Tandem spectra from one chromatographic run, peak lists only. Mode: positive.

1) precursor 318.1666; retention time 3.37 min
m/e, Intensity
145.016, 250
161.067, 335
163.024, 264
189.044, 313
207.054, 505
208.061, 272
211.048, 223
233.068, 713
234.075, 223
251.083, 392
277.097, 439
315.164, 229
315.661, 999
316.161, 339

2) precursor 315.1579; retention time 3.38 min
m/e, Intensity
145.019, 170
161.065, 203
163.029, 332
174.072, 161
181.039, 197
189.044, 329
196.087, 258
207.056, 526
233.072, 513
251.081, 589
271.131, 219
277.098, 352
293.144, 559
315.157, 999

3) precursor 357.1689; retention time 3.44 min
m/e, Intensity
139.051, 122
160.059, 122
161.066, 240
174.076, 96
183.075, 120
196.094, 192
204.086, 87
216.083, 101
233.073, 228
251.082, 220
260.113, 102
277.097, 138
335.157, 285
357.168, 999

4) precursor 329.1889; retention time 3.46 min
m/e, Intensity
89.062, 891
133.088, 999
136.078, 221
144.079, 187
177.114, 276
247.074, 231

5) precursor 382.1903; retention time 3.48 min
m/e, Intensity
161.066, 46
189.047, 29
207.056, 41
251.080, 30
277.099, 40
303.145, 49
305.158, 33
349.183, 46
357.169, 35
357.670, 35
379.179, 82
379.683, 162
380.184, 36
382.189, 999

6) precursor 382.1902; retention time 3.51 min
m/e, Intensity
161.065, 62
207.055, 118
233.071, 54
251.084, 45
303.143, 64
305.154, 59
331.172, 45
347.170, 69
357.672, 50
375.195, 60
379.184, 68
379.684, 93
380.183, 47
382.191, 999

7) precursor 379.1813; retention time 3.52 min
m/e, Intensity
155.073, 149
161.070, 135
182.068, 180
189.043, 184
205.091, 156
207.060, 168
233.070, 242
251.082, 329
277.098, 261
321.115, 137
335.156, 203
349.191, 151
357.172, 414
379.180, 999

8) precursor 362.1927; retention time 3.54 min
m/e, Intensity
145.018, 90
163.028, 112
189.050, 106
207.055, 214
233.070, 216
234.073, 93
251.083, 166
277.096, 116
337.670, 159
338.180, 89
359.184, 103
359.684, 265
360.186, 163
362.192, 999

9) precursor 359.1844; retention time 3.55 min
m/e, Intensity
89.064, 148
145.018, 168
163.029, 174
189.047, 177
196.095, 237
207.055, 189
218.102, 173
233.072, 403
251.084, 376
262.124, 144
277.096, 414
321.123, 156
337.172, 261
359.183, 999

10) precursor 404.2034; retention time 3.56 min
m/e, Intensity
161.066, 30
207.055, 40
233.070, 36
251.081, 37
277.098, 38
303.143, 28
347.170, 34
349.188, 38
379.181, 36
391.199, 38
393.211, 37
401.193, 101
401.696, 140
404.203, 999

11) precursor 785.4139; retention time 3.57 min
m/e, Intensity
785.414, 999

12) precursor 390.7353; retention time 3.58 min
m/e, Intensity
89.063, 611
99.044, 562
133.087, 999
147.041, 361
163.040, 447
191.068, 522
205.016, 368
261.130, 437
303.143, 358
305.159, 759
331.172, 473
347.167, 572
349.182, 743
375.201, 887

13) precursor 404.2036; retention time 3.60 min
m/e, Intensity
87.044, 112
99.045, 101
133.087, 214
379.186, 94
401.696, 150
404.202, 999

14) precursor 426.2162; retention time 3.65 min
m/e, Intensity
89.062, 28
111.044, 34
144.079, 33
177.112, 28
180.103, 50
233.073, 26
277.099, 36
347.163, 28
349.190, 28
393.211, 33
423.205, 74
423.710, 95
424.211, 57
426.217, 999

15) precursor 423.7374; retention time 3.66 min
m/e, Intensity
89.060, 430
99.044, 416
133.089, 999
155.072, 524
177.110, 574
180.107, 701
196.089, 443
347.163, 561
391.190, 439
393.200, 425
401.696, 348

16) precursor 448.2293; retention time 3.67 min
m/e, Intensity
99.045, 18
277.101, 20
347.169, 14
349.183, 18
375.202, 14
391.196, 20
393.210, 14
423.208, 23
435.221, 25
437.236, 21
445.220, 129
445.721, 110
446.224, 43
448.229, 999

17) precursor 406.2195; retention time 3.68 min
m/e, Intensity
89.061, 145
133.086, 178
177.112, 69
180.101, 77
196.086, 73
403.711, 160
404.205, 135
404.709, 74
406.218, 999

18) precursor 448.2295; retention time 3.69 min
m/e, Intensity
233.071, 21
251.081, 16
277.099, 23
282.125, 16
305.158, 16
349.185, 24
393.212, 28
423.209, 16
435.221, 28
437.235, 30
445.221, 162
445.721, 111
446.223, 40
448.230, 999

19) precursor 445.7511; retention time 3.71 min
m/e, Intensity
87.047, 272
89.062, 999
99.045, 468
133.089, 678
144.082, 220
155.072, 479
251.079, 253
260.109, 253
277.097, 308
303.137, 215
305.157, 324
393.208, 261
423.211, 226
435.223, 256

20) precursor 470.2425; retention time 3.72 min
m/e, Intensity
133.089, 13
233.073, 12
251.081, 17
277.097, 17
347.169, 15
391.195, 22
393.211, 16
435.220, 16
437.235, 13
445.221, 19
467.233, 137
467.735, 84
468.237, 24
470.242, 999

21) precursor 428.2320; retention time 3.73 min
m/e, Intensity
89.062, 89
111.046, 31
125.062, 29
133.087, 81
218.101, 30
233.072, 32
277.094, 38
425.223, 183
425.721, 89
426.215, 300
426.718, 88
428.231, 999

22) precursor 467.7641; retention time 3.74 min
m/e, Intensity
89.061, 694
99.046, 727
133.089, 999
177.115, 725
183.081, 483
251.084, 500
349.183, 743
391.197, 504
393.211, 867
419.227, 656
435.223, 831
437.235, 698
445.227, 511
463.253, 490

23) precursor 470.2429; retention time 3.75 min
m/e, Intensity
99.046, 14
133.088, 19
277.093, 16
347.171, 23
349.183, 17
375.198, 18
393.212, 15
435.223, 21
437.238, 24
445.215, 15
467.233, 119
467.735, 66
468.238, 58
470.242, 999

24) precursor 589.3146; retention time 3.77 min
m/e, Intensity
89.061, 24
133.088, 41
177.114, 17
305.160, 17
349.184, 18
393.209, 25
437.238, 23
481.262, 20
564.293, 21
586.304, 339
586.804, 214
587.306, 99
587.806, 29
589.312, 999

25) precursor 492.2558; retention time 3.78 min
m/e, Intensity
133.088, 10
207.058, 9
349.185, 12
391.197, 11
393.207, 12
435.222, 16
437.234, 9
467.234, 9
479.252, 12
481.261, 17
489.246, 89
489.747, 81
490.249, 26
492.255, 999

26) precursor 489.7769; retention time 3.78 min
m/e, Intensity
99.047, 558
133.087, 684
177.114, 542
233.071, 532
305.158, 583
349.185, 575
391.198, 462
393.209, 917
419.227, 609
435.220, 644
437.233, 852
467.235, 590
479.249, 999
481.263, 799

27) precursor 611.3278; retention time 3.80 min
m/e, Intensity
89.062, 40
133.087, 39
177.114, 15
305.160, 17
349.183, 19
393.211, 26
437.238, 28
481.263, 18
586.304, 21
608.317, 332
608.819, 199
609.319, 97
609.819, 23
611.326, 999

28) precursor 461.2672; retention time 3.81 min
m/e, Intensity
89.063, 519
124.084, 151
131.071, 137
133.088, 999
144.079, 355
177.114, 307
207.115, 159
221.137, 160
233.073, 185
251.082, 163
305.167, 160
349.187, 156
391.191, 135
437.230, 254

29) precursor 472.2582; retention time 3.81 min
m/e, Intensity
89.062, 37
133.088, 28
144.078, 28
177.113, 27
196.085, 16
218.100, 23
251.081, 17
277.101, 17
447.743, 16
469.250, 138
469.749, 102
470.245, 251
470.743, 68
472.258, 999

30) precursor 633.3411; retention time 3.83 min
m/e, Intensity
89.061, 21
133.088, 43
343.167, 42
344.175, 101
393.211, 18
437.237, 19
469.260, 19
481.262, 16
512.241, 16
630.331, 312
630.831, 191
631.334, 86
631.833, 31
633.339, 999

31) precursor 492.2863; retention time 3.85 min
m/e, Intensity
87.043, 293
89.063, 427
99.046, 495
133.088, 999
144.079, 601
166.090, 385
177.114, 446
180.103, 375
207.055, 239
251.084, 246
277.097, 640
489.248, 533
489.750, 502
490.246, 293

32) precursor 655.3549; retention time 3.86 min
m/e, Intensity
89.062, 19
133.088, 39
177.114, 17
349.185, 13
393.210, 15
437.236, 20
481.262, 19
652.343, 313
652.844, 201
653.345, 109
653.847, 31
655.351, 999

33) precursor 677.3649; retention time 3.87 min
m/e, Intensity
89.062, 46
133.088, 91
155.071, 16
177.113, 41
349.183, 17
393.211, 21
437.236, 30
481.264, 22
525.286, 22
674.357, 261
674.858, 192
675.357, 90
675.859, 22
677.364, 999

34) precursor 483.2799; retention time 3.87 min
m/e, Intensity
89.061, 168
124.082, 51
133.087, 160
138.093, 61
177.115, 85
182.091, 54
343.178, 67
345.137, 101
361.189, 999
362.190, 99
391.198, 67
435.218, 52
437.243, 57
481.258, 105

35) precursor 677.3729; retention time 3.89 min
m/e, Intensity
89.061, 27
133.087, 61
155.072, 12
177.114, 24
305.159, 14
349.185, 12
437.237, 16
481.264, 15
674.355, 300
674.857, 200
675.358, 105
675.859, 34
677.364, 999

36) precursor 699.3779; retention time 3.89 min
m/e, Intensity
89.062, 25
133.087, 54
177.113, 23
349.184, 18
393.212, 20
437.235, 27
481.262, 35
525.289, 21
569.314, 16
696.368, 239
696.870, 186
697.371, 95
697.871, 37
699.377, 999

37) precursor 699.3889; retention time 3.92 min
m/e, Intensity
89.062, 110
133.087, 227
177.114, 89
305.159, 50
349.183, 45
393.211, 55
437.237, 66
481.263, 73
525.287, 55
696.369, 999
696.871, 694
697.372, 340
697.873, 113

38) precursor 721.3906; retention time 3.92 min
m/e, Intensity
89.061, 18
133.087, 50
305.157, 16
349.185, 16
393.211, 23
437.235, 34
481.263, 35
525.289, 23
569.313, 17
718.382, 233
718.883, 181
719.385, 84
719.887, 31
721.390, 999

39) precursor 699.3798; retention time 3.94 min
m/e, Intensity
89.061, 24
133.087, 47
177.113, 18
305.159, 14
349.184, 15
393.211, 16
437.236, 24
481.263, 26
525.289, 18
696.369, 271
696.870, 186
697.371, 95
697.872, 29
699.378, 999

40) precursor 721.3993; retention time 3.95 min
m/e, Intensity
89.062, 31
133.087, 83
177.114, 35
305.160, 14
349.184, 15
393.210, 14
437.237, 21
481.262, 21
525.288, 17
718.381, 295
718.883, 224
719.384, 95
719.884, 43
721.390, 999

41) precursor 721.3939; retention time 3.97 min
m/e, Intensity
89.061, 20
133.088, 50
177.114, 17
349.184, 14
393.212, 16
437.237, 22
481.264, 22
525.288, 18
569.314, 14
718.382, 256
718.883, 194
719.385, 87
719.884, 29
721.391, 999

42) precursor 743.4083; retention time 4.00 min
m/e, Intensity
89.061, 23
133.087, 57
177.113, 24
349.185, 17
393.211, 17
437.236, 19
481.264, 22
525.288, 21
569.315, 13
740.395, 236
740.897, 180
741.397, 97
741.900, 36
743.403, 999

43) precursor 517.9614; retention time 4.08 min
m/e, Intensity
89.062, 536
133.087, 849
177.112, 186
261.131, 160
281.078, 249
305.160, 315
349.186, 409
393.214, 475
437.235, 785
438.242, 191
481.263, 927
482.265, 346
515.937, 999
516.273, 679

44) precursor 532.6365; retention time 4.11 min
m/e, Intensity
89.062, 661
133.088, 504
177.114, 340
261.134, 183
305.157, 228
349.183, 377
393.210, 503
437.235, 660
481.260, 802
482.261, 206
525.288, 999
526.295, 279
530.612, 893
530.945, 684

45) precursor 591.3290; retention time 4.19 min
m/e, Intensity
133.087, 55
343.168, 63
344.175, 135
345.182, 576
346.186, 46
470.266, 999
471.269, 107
481.262, 47
525.288, 59
569.316, 52
589.313, 104
589.647, 93

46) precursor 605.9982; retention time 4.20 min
m/e, Intensity
89.062, 107
133.087, 170
177.113, 51
305.160, 51
349.184, 75
393.210, 92
437.238, 120
481.264, 140
525.287, 173
569.314, 116
570.317, 41
603.988, 612
604.322, 436
605.994, 999

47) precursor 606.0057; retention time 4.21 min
m/e, Intensity
89.062, 317
133.088, 559
177.113, 219
305.160, 131
349.184, 201
393.213, 234
437.239, 372
481.264, 558
525.288, 541
526.294, 190
569.315, 440
570.320, 173
603.987, 999
604.322, 794

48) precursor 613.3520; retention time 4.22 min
m/e, Intensity
89.062, 587
133.088, 999
134.090, 80
137.062, 88
177.113, 367
305.159, 117
349.185, 129
393.210, 215
437.236, 204
481.261, 280
482.267, 87
525.288, 319
569.315, 397
570.313, 98

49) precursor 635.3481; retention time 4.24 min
m/e, Intensity
89.061, 71
133.087, 129
177.115, 63
349.187, 34
393.210, 46
437.238, 60
481.263, 108
525.286, 121
526.292, 37
569.314, 129
613.340, 92
633.339, 487
633.672, 373
635.345, 999

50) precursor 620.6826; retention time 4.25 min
m/e, Intensity
331.956, 111
351.961, 84
393.971, 191
413.977, 152
415.974, 144
455.988, 187
475.994, 209
477.990, 400
540.007, 999
541.007, 118
558.017, 364
569.315, 70
618.666, 72
618.998, 72

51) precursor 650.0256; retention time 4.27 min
m/e, Intensity
89.062, 129
133.087, 169
177.114, 71
393.213, 92
437.234, 81
481.260, 136
482.270, 36
525.285, 127
526.295, 51
569.314, 166
613.342, 124
648.016, 463
648.351, 364
650.021, 999

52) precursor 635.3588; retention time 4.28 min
m/e, Intensity
87.047, 225
89.061, 515
133.087, 593
305.161, 226
349.189, 233
393.210, 378
437.238, 402
481.265, 373
482.267, 234
525.289, 743
569.314, 832
613.339, 533
633.339, 999
633.671, 818

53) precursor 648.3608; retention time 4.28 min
m/e, Intensity
89.062, 545
133.087, 895
177.112, 306
305.156, 314
349.183, 342
393.208, 550
437.240, 416
438.241, 245
481.262, 733
525.287, 999
526.291, 305
569.312, 845
570.314, 295
613.341, 669

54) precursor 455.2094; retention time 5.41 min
m/e, Intensity
178.079, 94
179.087, 100
180.082, 75
207.093, 999
208.097, 107
235.099, 107
271.135, 68
285.138, 110
300.149, 406
328.154, 135
349.123, 74
364.133, 68
382.146, 62
430.209, 87

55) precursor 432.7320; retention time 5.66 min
m/e, Intensity
153.074, 47
178.078, 67
180.083, 315
190.067, 157
192.071, 56
194.097, 42
206.086, 93
207.093, 999
208.077, 121
209.110, 42
210.093, 76
235.098, 343
291.151, 292
306.173, 83

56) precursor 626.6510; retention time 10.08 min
m/e, Intensity
190.903, 118
476.993, 68
478.991, 81
540.008, 67
541.008, 133
542.015, 71
559.025, 55
623.029, 999
624.034, 701
625.033, 91

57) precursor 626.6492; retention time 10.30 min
m/e, Intensity
477.990, 49
478.999, 42
540.005, 41
541.010, 132
542.014, 61
559.018, 68
622.030, 56
623.031, 999
624.034, 644
625.035, 97

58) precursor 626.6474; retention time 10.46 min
m/e, Intensity
190.901, 53
477.992, 52
478.995, 77
541.009, 159
542.009, 64
559.019, 44
623.030, 999
624.035, 623
625.037, 71

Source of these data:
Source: Homo sapiens
Mass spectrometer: impact
Study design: Fecal samples from patients with Crohn's disease or ulcerative colitis who underwent surgery (ileocolonic resection or colectomy) were profiled by untargeted LC-MS/MS. The design allows comparison of the two inflammatory bowel disease groups.
Treatment: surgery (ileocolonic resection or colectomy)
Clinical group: Crohn's disease
Material: feces
Project: SEED Grants - IBD Fecal
